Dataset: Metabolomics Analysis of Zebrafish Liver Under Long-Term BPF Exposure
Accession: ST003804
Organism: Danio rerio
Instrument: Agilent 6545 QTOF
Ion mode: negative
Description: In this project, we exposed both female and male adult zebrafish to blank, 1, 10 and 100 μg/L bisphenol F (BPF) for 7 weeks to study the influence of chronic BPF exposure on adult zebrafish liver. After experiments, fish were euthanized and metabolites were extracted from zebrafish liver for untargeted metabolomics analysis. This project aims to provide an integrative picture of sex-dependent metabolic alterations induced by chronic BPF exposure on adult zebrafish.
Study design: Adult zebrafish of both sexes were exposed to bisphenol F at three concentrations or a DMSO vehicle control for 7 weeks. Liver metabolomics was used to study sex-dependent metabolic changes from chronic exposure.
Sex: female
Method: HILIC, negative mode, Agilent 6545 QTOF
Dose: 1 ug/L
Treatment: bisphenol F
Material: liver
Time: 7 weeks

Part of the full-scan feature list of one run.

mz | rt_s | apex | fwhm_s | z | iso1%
221.2 | 62 | 5.0e2 | 5 | - | -
255.2 | 63 | 4.9e5 | 5 | 1 | 12
762.5 | 63 | 2.0e4 | 7 | 1 | 37
515.3 | 63 | 1.7e4 | 7 | 1 | 22
790.5 | 63 | 1.2e4 | 7 | 1 | 39
375.3 | 63 | 9.2e3 | 6 | 1 | 20
764.5 | 63 | 6.8e3 | 7 | 1 | 34
788.5 | 63 | 6.3e3 | 7 | 1 | 40
403.3 | 63 | 5.6e3 | 6 | 1 | 24
786.5 | 63 | 3.5e3 | 7 | 1 | 44
357.3 | 63 | 3.0e3 | 6 | 1 | 23
736.5 | 63 | 2.7e3 | 7 | 1 | 46
330.3 | 63 | 1.1e3 | 5 | - | -
390.3 | 63 | 8.8e2 | 8 | - | -
241.2 | 63 | 7.6e2 | 8 | - | -
760.5 | 63 | 6.1e2 | 8 | 1 | 59
849.6 | 63 | 5.8e2 | 5 | - | -
418.3 | 63 | 4.7e2 | 9 | - | -
239.1 | 63 | 4.5e2 | 12 | - | -
892.6 | 64 | 4.6e4 | 7 | 1 | 38
894.6 | 64 | 2.3e4 | 7 | 1 | 36
227.2 | 64 | 7.6e3 | 6 | 1 | 13
876.6 | 64 | 2.4e3 | 8 | 1 | 44
912.5 | 64 | 2.3e3 | 8 | 1 | 58
880.6 | 64 | 1.9e3 | 8 | 1 | 48
878.6 | 64 | 1.7e3 | 7 | 1 | 44
199.2 | 64 | 1.6e3 | 7 | - | -
938.6 | 64 | 1.6e3 | 7 | 1 | 60
914.6 | 64 | 1.5e3 | 8 | 1 | 47
940.6 | 64 | 1.4e3 | 8 | 1 | 49
918.6 | 64 | 1.2e3 | 7 | 1 | 45
916.6 | 64 | 1.1e3 | 8 | 1 | 56
746.5 | 64 | 1.0e3 | 7 | - | -
874.6 | 64 | 9.7e2 | 7 | 1 | 55
920.6 | 64 | 9.0e2 | 7 | 1 | 57
185.2 | 64 | 4.4e2 | 4 | - | -
866.6 | 65 | 4.0e5 | 7 | 1 | 49
820.6 | 65 | 5.8e4 | 7 | 1 | 33
840.5 | 65 | 3.2e4 | 7 | 1 | 36
850.6 | 65 | 2.2e4 | 7 | 1 | 41
890.6 | 65 | 1.6e4 | 8 | 1 | 43
844.6 | 65 | 5.7e3 | 8 | 1 | 41
846.6 | 65 | 5.3e3 | 7 | 1 | 39
864.5 | 65 | 5.1e3 | 7 | 1 | 46
804.6 | 65 | 3.3e3 | 7 | 1 | 39
848.6 | 65 | 2.2e3 | 7 | 1 | 41
824.5 | 65 | 2.0e3 | 7 | 1 | 43
888.5 | 65 | 7.8e2 | 9 | 1 | 57
826.6 | 65 | 7.7e2 | 8 | - | -
828.6 | 65 | 6.1e2 | 7 | - | -
830.6 | 65 | 5.8e2 | 6 | - | -
818.6 | 66 | 1.5e4 | 7 | 1 | 35
816.5 | 66 | 1.1e3 | 9 | 1 | 60
802.6 | 66 | 1.0e3 | 8 | 1 | 50
794.6 | 66 | 5.8e2 | 9 | - | -
248.1 | 66 | 5.5e2 | 7 | - | -
171.1 | 67 | 2.1e3 | 6 | - | -
165.0 | 67 | 4.7e2 | 13 | - | -
157.1 | 68 | 6.3e3 | 6 | 1 | 9
143.1 | 68 | 6.9e2 | 10 | - | -
531.3 | 72 | 4.1e5 | 6 | 1 | 23
113.0 | 72 | 5.5e3 | 6 | - | -
143.1 | 72 | 1.3e3 | 5 | - | -
529.3 | 72 | 1.2e3 | 8 | 1 | 25
69.0 | 72 | 9.3e2 | 7 | - | -
763.6 | 73 | 1.8e3 | 8 | 1 | 38
115.1 | 73 | 6.3e2 | 9 | - | -
185.0 | 74 | 4.2e3 | 6 | - | -
220.1 | 74 | 2.9e3 | 5 | - | -
481.2 | 74 | 9.6e2 | 6 | - | -
352.3 | 74 | 6.8e2 | 38 | - | -
628.3 | 75 | 8.8e4 | 4 | 1 | 23
524.3 | 75 | 1.8e4 | 4 | 1 | 25
612.3 | 75 | 3.2e3 | 5 | 1 | 38
568.3 | 75 | 3.2e3 | 6 | 1 | 30
568.3 | 75 | 1.8e3 | 5 | 1 | 53
610.4 | 75 | 1.6e3 | 5 | - | -
608.4 | 75 | 1.4e3 | 5 | - | -
460.3 | 75 | 7.5e2 | 4 | - | -
129.1 | 75 | 6.2e2 | 6 | - | -
582.3 | 76 | 9.7e4 | 4 | 1 | 19
584.4 | 76 | 4.2e4 | 4 | 1 | 18
580.3 | 76 | 1.7e4 | 5 | 1 | 21
602.3 | 76 | 6.9e3 | 4 | 1 | 26
480.3 | 76 | 6.2e3 | 4 | 1 | 21
617.3 | 76 | 5.9e3 | 5 | 1 | 29
619.3 | 76 | 4.9e3 | 5 | 1 | 28
566.3 | 76 | 4.4e3 | 4 | 1 | 25
129.1 | 76 | 3.8e3 | 4 | - | -
498.3 | 76 | 3.6e3 | 4 | 1 | 24
478.3 | 76 | 2.6e3 | 4 | - | -
435.2 | 76 | 2.6e3 | 4 | - | -
564.3 | 76 | 1.1e3 | 4 | - | -
556.3 | 77 | 4.0e5 | 4 | 1 | 20
540.3 | 77 | 2.0e4 | 4 | 1 | 20
91.0 | 77 | 1.0e4 | 43 | - | -
409.2 | 77 | 7.6e3 | 4 | - | -
452.3 | 77 | 6.5e3 | 4 | - | -
103.0 | 77 | 4.9e3 | 5 | - | -
570.3 | 77 | 2.1e3 | 5 | 1 | 33
237.1 | 77 | 1.6e3 | 9 | - | -
597.3 | 77 | 1.1e3 | 5 | - | -
578.3 | 77 | 5.9e2 | 4 | - | -
101.1 | 77 | 4.9e2 | 15 | - | -
514.3 | 78 | 1.6e3 | 4 | - | -
238.1 | 78 | 1.4e3 | 4 | - | -
242.1 | 78 | 9.2e2 | 9 | - | -
89.0 | 79 | 8.7e2 | 8 | - | -
214.9 | 79 | 5.7e2 | 20 | - | -
296.1 | 79 | 4.6e2 | 4 | - | -
84.0 | 80 | 2.0e3 | 16 | - | -
184.1 | 80 | 6.7e2 | 11 | - | -
169.1 | 81 | 1.3e3 | 11 | - | -
171.0 | 81 | 9.3e2 | 15 | - | -
339.2 | 81 | 7.3e2 | 7 | - | -
125.9 | 82 | 7.5e2 | 30 | - | -
343.1 | 82 | 4.5e2 | 7 | - | -
154.9 | 83 | 6.6e2 | 10 | - | -
705.3 | 84 | 3.7e3 | 13 | 1 | 36
173.0 | 84 | 3.5e3 | 14 | 1 | 14
208.9 | 84 | 6.8e2 | 15 | - | -
560.9 | 85 | 1.1e3 | 21 | - | -
485.1 | 85 | 5.1e2 | 19 | - | -
562.9 | 89 | 4.7e2 | 19 | - | -
339.2 | 90 | 5.6e2 | 4 | - | -
123.9 | 91 | 1.0e3 | 30 | - | -
105.9 | 91 | 7.9e2 | 30 | - | -
428.8 | 93 | 6.3e2 | 24 | - | -
426.8 | 95 | 7.6e2 | 29 | - | -
194.9 | 96 | 7.0e2 | 10 | - | -
339.2 | 96 | 6.0e2 | 7 | - | -
339.9 | 97 | 2.7e3 | 33 | - | -
157.1 | 97 | 4.5e2 | 34 | - | -
136.0 | 98 | 6.8e2 | 24 | - | -
337.9 | 99 | 7.4e3 | 33 | - | -
325.2 | 100 | 1.4e3 | 27 | 1 | 25
293.2 | 101 | 7.5e2 | 19 | - | -
820.6 | 102 | 1.5e3 | 12 | 1 | 51
194.9 | 102 | 9.5e2 | 10 | - | -
892.6 | 102 | 7.5e2 | 12 | 1 | 55
866.5 | 103 | 5.0e3 | 12 | 1 | 51
311.2 | 103 | 1.8e3 | 31 | - | -
258.9 | 103 | 9.3e2 | 11 | - | -
339.2 | 103 | 7.5e2 | 12 | - | -
213.0 | 103 | 5.7e2 | 11 | - | -
894.6 | 103 | 4.9e2 | 11 | - | -
790.5 | 103 | 4.5e2 | 8 | - | -
265.1 | 103 | 4.5e2 | 20 | - | -
166.1 | 104 | 8.1e3 | 12 | 1 | 7
203.9 | 104 | 1.2e3 | 13 | - | -
850.6 | 104 | 5.9e2 | 11 | 1 | 52
114.9 | 105 | 7.6e3 | 13 | - | -
116.9 | 105 | 3.7e3 | 13 | - | -
205.9 | 105 | 9.9e2 | 13 | - | -
840.5 | 105 | 5.9e2 | 12 | - | -
249.0 | 106 | 9.6e4 | 17 | 1 | 1
297.2 | 106 | 7.8e2 | 32 | - | -
199.0 | 106 | 7.4e2 | 12 | - | -
239.1 | 106 | 4.7e2 | 15 | - | -
531.3 | 107 | 6.9e4 | 7 | 1 | 19
742.4 | 107 | 8.3e2 | 8 | - | -
113.0 | 107 | 1.7e3 | 14 | - | -
553.3 | 107 | 5.3e2 | 7 | - | -
238.1 | 108 | 2.6e3 | 4 | - | -
242.0 | 108 | 2.2e3 | 6 | - | -
183.0 | 108 | 1.1e3 | 16 | - | -
198.0 | 108 | 5.8e2 | 6 | - | -
582.3 | 109 | 1.9e4 | 4 | 1 | 22
524.3 | 109 | 1.1e4 | 4 | - | -
540.3 | 109 | 1.0e4 | 3 | - | -
584.4 | 109 | 7.8e3 | 4 | 1 | 23
628.3 | 109 | 7.5e3 | 4 | 1 | 26
580.3 | 109 | 5.8e3 | 4 | - | -
480.3 | 109 | 5.4e3 | 4 | - | -
237.1 | 109 | 3.2e3 | 5 | 1 | 16
228.0 | 109 | 2.2e3 | 4 | - | -
602.3 | 109 | 1.8e3 | 4 | - | -
115.0 | 109 | 9.6e2 | 4 | - | -
87.0 | 109 | 7.9e2 | 4 | - | -
241.1 | 109 | 7.2e2 | 5 | - | -
556.3 | 110 | 1.7e5 | 4 | 1 | 18
617.3 | 110 | 1.9e4 | 4 | 1 | 23
619.3 | 110 | 1.6e4 | 4 | 1 | 25
452.3 | 110 | 8.0e3 | 4 | - | -
568.3 | 110 | 5.8e3 | 4 | - | -
409.2 | 110 | 3.8e3 | 4 | - | -
597.3 | 110 | 3.1e3 | 3 | - | -
129.0 | 110 | 2.8e3 | 4 | - | -
498.3 | 110 | 2.7e3 | 4 | - | -
478.3 | 110 | 2.4e3 | 4 | - | -
547.3 | 110 | 2.3e3 | 4 | - | -
238.1 | 110 | 2.1e3 | 4 | - | -
101.0 | 110 | 1.6e3 | 14 | - | -
115.1 | 110 | 1.0e3 | 28 | - | -
570.3 | 110 | 8.4e2 | 4 | - | -
85.0 | 110 | 5.4e2 | 5 | - | -
121.0 | 111 | 1.9e4 | 3 | - | -
91.0 | 111 | 8.6e3 | 123 | - | -
514.3 | 111 | 8.0e3 | 4 | 1 | 26
101.1 | 111 | 1.3e3 | 4 | - | -
97.0 | 111 | 7.5e2 | 45 | - | -
496.3 | 111 | 5.9e2 | 4 | - | -
224.1 | 112 | 3.0e3 | 4 | - | -
117.1 | 112 | 2.1e3 | 5 | - | -
143.1 | 112 | 4.8e2 | 40 | - | -
275.6 | 113 | 9.2e2 | 5 | - | -
210.0 | 113 | 5.4e2 | 6 | - | -
556.4 | 116 | 3.1e3 | 8 | 1 | 29
134.0 | 116 | 2.3e3 | 7 | - | -
730.3 | 116 | 7.9e2 | 7 | 1 | 54
75.0 | 116 | 6.3e2 | 130 | - | -
97.0 | 116 | 6.0e2 | 30 | - | -
157.1 | 117 | 5.1e2 | 14 | - | -
280.1 | 119 | 1.1e3 | 9 | - | -
77.0 | 122 | 9.7e2 | 137 | - | -
123.9 | 122 | 6.0e2 | 46 | - | -
143.1 | 122 | 5.6e2 | 42 | - | -
498.3 | 123 | 7.3e3 | 11 | 1 | 27
672.3 | 124 | 1.7e3 | 11 | 1 | 41
234.1 | 125 | 5.6e3 | 12 | 1 | 12
177.0 | 125 | 8.8e2 | 11 | - | -
145.0 | 126 | 1.5e4 | 9 | 1 | 5
127.0 | 126 | 1.6e3 | 10 | - | -
408.0 | 126 | 1.1e3 | 13 | - | -
83.0 | 126 | 4.9e2 | 7 | - | -
92.0 | 129 | 5.4e2 | 126 | - | -
87.0 | 130 | 6.5e2 | 35 | - | -
111.0 | 132 | 2.0e3 | 9 | - | -
85.0 | 133 | 8.9e2 | 9 | - | -
83.0 | 134 | 2.4e3 | 10 | - | -
111.0 | 134 | 2.0e3 | 8 | - | -
96.0 | 134 | 9.5e2 | 133 | - | -
237.1 | 136 | 7.8e2 | 36 | - | -
173.0 | 137 | 2.8e3 | 44 | 1 | 14
210.0 | 137 | 2.4e3 | 10 | 1 | 17
330.1 | 140 | 3.1e3 | 12 | 1 | 19
185.0 | 140 | 1.6e3 | 11 | - | -
85.0 | 141 | 6.9e2 | 23 | - | -
103.0 | 142 | 3.9e3 | 12 | - | -
157.1 | 142 | 6.0e2 | 61 | - | -
154.9 | 144 | 5.8e2 | 42 | - | -
311.2 | 145 | 8.8e2 | 11 | - | -
258.9 | 145 | 4.8e2 | 115 | - | -
208.9 | 147 | 7.1e2 | 42 | - | -
101.0 | 148 | 4.8e2 | 31 | - | -
115.1 | 150 | 5.5e2 | 5 | - | -
232.9 | 150 | 4.9e2 | 43 | - | -
336.9 | 152 | 1.1e3 | 46 | - | -
188.1 | 153 | 4.3e2 | 7 | - | -
189.0 | 154 | 4.7e2 | 22 | - | -
195.0 | 155 | 7.6e2 | 7 | - | -
273.1 | 159 | 5.1e2 | 7 | - | -
236.0 | 161 | 1.6e3 | 11 | - | -
220.1 | 165 | 1.2e3 | 22 | - | -
89.0 | 167 | 7.3e2 | 7 | - | -
357.1 | 168 | 7.7e2 | 12 | - | -
448.0 | 168 | 4.8e2 | 12 | - | -
221.1 | 168 | 4.3e2 | 15 | - | -
115.1 | 169 | 6.9e2 | 94 | - | -
266.1 | 169 | 6.5e2 | 12 | - | -
134.0 | 170 | 4.0e3 | 13 | - | -
188.1 | 171 | 4.9e2 | 14 | - | -
149.0 | 172 | 4.5e2 | 9 | - | -
89.0 | 173 | 1.2e3 | 12 | - | -
395.0 | 173 | 6.1e2 | 18 | - | -
221.0 | 174 | 2.9e3 | 15 | - | -
117.0 | 175 | 1.8e3 | 16 | - | -
263.0 | 175 | 1.4e3 | 14 | - | -
143.1 | 176 | 4.9e2 | 21 | - | -
97.0 | 177 | 6.3e2 | 100 | - | -
166.0 | 178 | 7.8e3 | 13 | 1 | 5
91.0 | 178 | 5.9e2 | 11 | - | -
340.0 | 179 | 4.7e2 | 17 | - | -
87.0 | 180 | 6.0e2 | 46 | - | -
297.2 | 182 | 4.7e2 | 63 | - | -
208.9 | 183 | 4.7e2 | 50 | - | -
311.2 | 184 | 7.5e2 | 61 | - | -
196.0 | 187 | 5.5e3 | 6 | - | -
293.2 | 188 | 5.1e2 | 90 | - | -
243.1 | 189 | 8.6e2 | 12 | - | -
425.0 | 190 | 5.2e2 | 14 | - | -
210.0 | 191 | 9.6e3 | 16 | 1 | 8
111.0 | 191 | 4.3e3 | 12 | - | -
279.0 | 191 | 4.3e2 | 9 | - | -
196.0 | 192 | 7.4e3 | 11 | 1 | 13
143.1 | 193 | 5.7e2 | 18 | - | -
384.0 | 193 | 4.7e2 | 19 | - | -
103.0 | 194 | 7.2e2 | 19 | - | -
87.0 | 194 | 5.6e2 | 9 | - | -
157.1 | 194 | 5.0e2 | 8 | - | -
101.0 | 196 | 4.6e2 | 15 | - | -
194.9 | 197 | 1.5e3 | 73 | - | -
237.1 | 198 | 6.0e2 | 65 | - | -
90.0 | 198 | 5.4e2 | 17 | - | -
157.1 | 199 | 5.5e2 | 8 | - | -
218.1 | 201 | 3.3e3 | 19 | - | -
89.0 | 202 | 1.2e4 | 18 | - | -
166.1 | 202 | 2.9e3 | 132 | - | -
392.1 | 202 | 7.4e2 | 17 | - | -
272.9 | 202 | 4.6e2 | 94 | - | -
135.0 | 203 | 5.3e2 | 13 | - | -
250.1 | 205 | 4.9e2 | 23 | - | -
219.1 | 205 | 4.5e2 | 14 | - | -
157.1 | 208 | 4.5e2 | 8 | - | -
351.0 | 209 | 1.7e3 | 19 | - | -
359.0 | 209 | 6.5e2 | 19 | - | -
178.0 | 209 | 4.7e2 | 19 | - | -
145.0 | 210 | 5.1e3 | 20 | - | -
281.0 | 210 | 8.4e2 | 21 | - | -
127.0 | 211 | 2.4e3 | 20 | - | -
143.1 | 211 | 5.5e2 | 17 | - | -
177.0 | 212 | 7.4e3 | 20 | - | -
73.0 | 212 | 2.2e3 | 20 | - | -
117.0 | 213 | 1.2e3 | 21 | - | -
169.0 | 213 | 8.6e2 | 17 | - | -
87.0 | 213 | 4.3e2 | 21 | - | -
160.1 | 214 | 2.4e3 | 24 | - | -
326.0 | 219 | 7.2e2 | 17 | - | -
157.1 | 219 | 4.5e2 | 14 | - | -
154.0 | 222 | 7.6e2 | 21 | - | -
351.1 | 223 | 5.1e2 | 30 | - | -
152.0 | 224 | 1.8e4 | 21 | - | -
369.1 | 224 | 1.9e3 | 27 | - | -
352.1 | 226 | 5.3e2 | 12 | - | -
87.0 | 226 | 4.4e2 | 11 | - | -
344.0 | 227 | 1.3e3 | 18 | - | -
229.0 | 227 | 7.7e2 | 22 | - | -
85.0 | 227 | 4.9e2 | 5 | - | -
254.0 | 228 | 7.2e2 | 17 | - | -
153.0 | 228 | 5.9e2 | 23 | - | -
71.0 | 228 | 4.8e2 | 28 | - | -
113.0 | 229 | 1.1e3 | 19 | - | -
157.1 | 229 | 4.9e2 | 44 | - | -
173.0 | 230 | 2.3e3 | 18 | - | -
227.0 | 231 | 2.2e3 | 19 | - | -
111.0 | 231 | 9.9e2 | 17 | - | -
347.0 | 231 | 6.9e2 | 11 | - | -
129.0 | 232 | 2.7e3 | 20 | - | -
99.0 | 232 | 2.1e3 | 18 | - | -
365.0 | 232 | 6.9e2 | 10 | - | -
190.0 | 232 | 5.7e2 | 19 | - | -
191.0 | 233 | 2.0e3 | 23 | - | -
356.1 | 233 | 8.4e2 | 11 | - | -
85.0 | 233 | 7.6e2 | 10 | - | -
338.0 | 233 | 6.2e2 | 10 | - | -
149.0 | 234 | 9.8e2 | 28 | - | -
164.1 | 235 | 3.1e3 | 14 | 1 | 12
91.0 | 239 | 3.7e3 | 21 | - | -
880.5 | 242 | 4.8e2 | 6 | - | -
178.1 | 243 | 2.3e4 | 9 | 1 | 6
116.1 | 243 | 8.0e3 | 10 | 1 | 6
134.1 | 243 | 6.9e2 | 11 | - | -
162.1 | 244 | 2.2e3 | 10 | - | -
169.1 | 244 | 1.5e3 | 16 | - | -
384.2 | 247 | 9.5e2 | 8 | - | -
130.1 | 249 | 1.2e4 | 10 | 1 | 6
267.1 | 249 | 1.0e4 | 9 | 1 | 10
135.0 | 249 | 7.2e3 | 10 | 1 | 7
264.1 | 250 | 1.4e3 | 10 | - | -
144.1 | 251 | 9.3e2 | 10 | - | -
470.2 | 251 | 5.3e2 | 7 | - | -
188.1 | 251 | 4.7e2 | 9 | - | -
160.1 | 252 | 2.2e3 | 10 | - | -
158.1 | 252 | 1.9e3 | 11 | - | -
202.1 | 252 | 1.5e3 | 11 | - | -
204.1 | 252 | 7.8e2 | 10 | - | -
320.1 | 256 | 1.2e3 | 14 | - | -
446.1 | 259 | 4.6e2 | 8 | - | -
126.0 | 261 | 1.7e3 | 11 | - | -
346.1 | 262 | 5.7e2 | 13 | - | -
317.0 | 264 | 3.0e3 | 23 | - | -
301.0 | 264 | 6.8e2 | 21 | - | -
315.0 | 265 | 4.4e2 | 16 | - | -
299.0 | 268 | 5.6e3 | 21 | 1 | 18
376.9 | 269 | 8.5e2 | 20 | - | -
343.1 | 271 | 5.1e2 | 4 | - | -
91.0 | 272 | 2.2e3 | 20 | - | -
125.0 | 274 | 1.2e5 | 23 | 1 | 2
128.0 | 274 | 8.9e3 | 6 | 1 | 7
80.0 | 274 | 2.1e3 | 24 | - | -
315.0 | 275 | 4.1e3 | 5 | 1 | 13
138.0 | 275 | 7.2e2 | 6 | - | -
277.0 | 275 | 4.8e2 | 6 | - | -
144.0 | 276 | 8.8e2 | 6 | - | -
189.0 | 277 | 1.5e4 | 5 | 1 | 6
203.0 | 277 | 5.5e2 | 5 | - | -
179.1 | 278 | 6.7e3 | 7 | - | -
146.0 | 278 | 3.2e3 | 7 | - | -
91.0 | 279 | 3.1e3 | 95 | - | -
187.1 | 279 | 2.8e3 | 6 | - | -
203.1 | 279 | 2.3e3 | 8 | - | -
148.0 | 279 | 1.0e3 | 7 | - | -
151.0 | 279 | 7.2e2 | 7 | - | -
194.9 | 280 | 1.1e3 | 6 | - | -
173.0 | 280 | 5.9e2 | 6 | - | -
202.1 | 283 | 1.6e3 | 10 | - | -
330.9 | 284 | 7.7e2 | 8 | - | -
80.9 | 285 | 1.1e4 | 8 | - | -
78.9 | 285 | 8.8e3 | 8 | - | -
270.9 | 285 | 4.5e3 | 9 | - | -
